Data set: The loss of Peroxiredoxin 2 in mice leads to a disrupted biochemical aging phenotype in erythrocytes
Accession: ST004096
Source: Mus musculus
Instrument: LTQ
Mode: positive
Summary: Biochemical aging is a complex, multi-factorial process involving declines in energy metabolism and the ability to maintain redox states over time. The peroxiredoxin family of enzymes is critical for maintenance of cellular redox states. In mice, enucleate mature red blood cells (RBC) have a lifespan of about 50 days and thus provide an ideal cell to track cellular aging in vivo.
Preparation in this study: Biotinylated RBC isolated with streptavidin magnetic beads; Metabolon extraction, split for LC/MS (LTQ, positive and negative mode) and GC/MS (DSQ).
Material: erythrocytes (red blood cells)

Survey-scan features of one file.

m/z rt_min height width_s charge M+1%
776.7 5.44 3.4e4 3 - -
726.5 5.44 2.7e4 4 - -
561.3 5.44 2.6e4 10 - -
540.1 5.44 2.2e4 2 - -
867.3 5.44 1.9e4 5 - -
759.5 5.44 1.9e4 6 - -
250.1 5.44 1.7e4 4 - -
876.3 5.44 1.3e4 3 - -
263.3 5.45 5.6e4 2 - -
854.4 5.45 4.3e4 2 1 64
726.2 5.45 3.9e4 5 - -
495.5 5.45 3.7e4 2 - -
775.7 5.45 3.6e4 2 - -
859.5 5.45 3.4e4 3 - -
337.5 5.45 3.4e4 5 - -
898.6 5.45 2.5e4 3 - -
824.9 5.45 2.4e4 5 - -
672.2 5.45 2.2e4 7 - -
535.3 5.45 2.1e4 3 - -
689.6 5.45 1.2e4 2 - -
683.5 5.45 4.1e4 2 - -
727.3 5.45 3.8e4 3 - -
655.1 5.45 3.2e4 2 - -
738.5 5.45 2.6e4 5 1 61
903.4 5.45 2.5e4 7 - -
248.2 5.45 1.7e4 5 - -
646.0 5.45 1.6e4 5 - -
222.1 5.45 1.3e4 6 - -
788.1 5.45 1.2e4 4 - -
675.1 5.45 1.2e4 3 - -
379.1 5.46 5.4e4 2 - -
328.2 5.46 5.4e4 10 - -
409.3 5.46 4.9e4 14 - -
727.6 5.46 4.6e4 4 1 70
654.1 5.46 4.4e4 3 - -
486.3 5.46 3.3e4 2 1 49
800.8 5.46 2.4e4 4 - -
710.7 5.46 1.9e4 3 - -
853.6 5.46 1.5e4 4 - -
700.6 5.46 1.5e4 6 - -
771.6 5.47 5.0e4 2 - -
462.6 5.47 4.2e4 3 - -
387.3 5.47 3.3e4 2 - -
822.5 5.47 3.0e4 10 - -
754.5 5.47 2.7e4 7 - -
240.2 5.47 2.7e4 5 - -
755.4 5.47 2.4e4 5 - -
782.1 5.47 2.2e4 4 - -
510.2 5.47 2.0e4 6 - -
894.6 5.47 2.0e4 3 - -
685.6 5.47 1.6e4 4 - -
662.2 5.47 1.5e4 3 - -
594.3 5.47 1.5e4 2 - -
910.2 5.47 1.3e4 2 - -
326.3 5.47 5.3e4 3 - -
752.0 5.47 4.6e4 5 - -
499.4 5.47 4.6e4 4 - -
797.6 5.47 4.0e4 3 - -
511.7 5.47 3.9e4 3 - -
785.3 5.47 3.8e4 3 - -
706.2 5.47 2.6e4 6 - -
843.9 5.47 2.0e4 4 - -
759.2 5.47 1.8e4 3 - -
582.0 5.47 1.7e4 7 - -
945.5 5.47 1.1e4 3 - -
915.8 5.47 1.0e4 4 - -
752.4 5.48 5.8e4 10 - -
543.3 5.48 5.5e4 2 - -
578.4 5.48 5.1e4 3 - -
322.3 5.48 5.0e4 4 - -
512.4 5.48 3.9e4 4 1 50
680.4 5.48 3.8e4 3 - -
228.2 5.48 3.5e4 4 - -
748.6 5.48 3.5e4 6 - -
278.2 5.48 3.3e4 8 - -
485.3 5.48 3.1e4 3 - -
717.3 5.48 3.1e4 3 - -
742.3 5.48 2.8e4 4 - -
580.0 5.48 2.3e4 3 - -
703.2 5.48 2.0e4 2 - -
577.4 5.48 1.9e4 9 - -
259.2 5.48 1.7e4 7 - -
515.3 5.48 1.7e4 4 - -
725.1 5.48 1.6e4 2 - -
469.5 5.49 5.8e4 2 - -
628.6 5.49 5.1e4 2 - -
718.2 5.49 3.0e4 5 - -
523.7 5.49 2.9e4 3 - -
723.0 5.49 2.6e4 2 - -
719.2 5.49 2.6e4 3 - -
902.4 5.49 2.5e4 6 - -
483.5 5.49 2.4e4 7 - -
875.5 5.49 1.8e4 5 - -
623.2 5.49 1.7e4 3 - -
660.4 5.49 1.4e4 8 - -
789.7 5.49 1.2e4 3 - -
784.4 5.49 4.5e4 6 - -
850.4 5.49 3.2e4 4 1 84
224.2 5.49 3.0e4 17 - -
858.6 5.49 2.9e4 3 - -
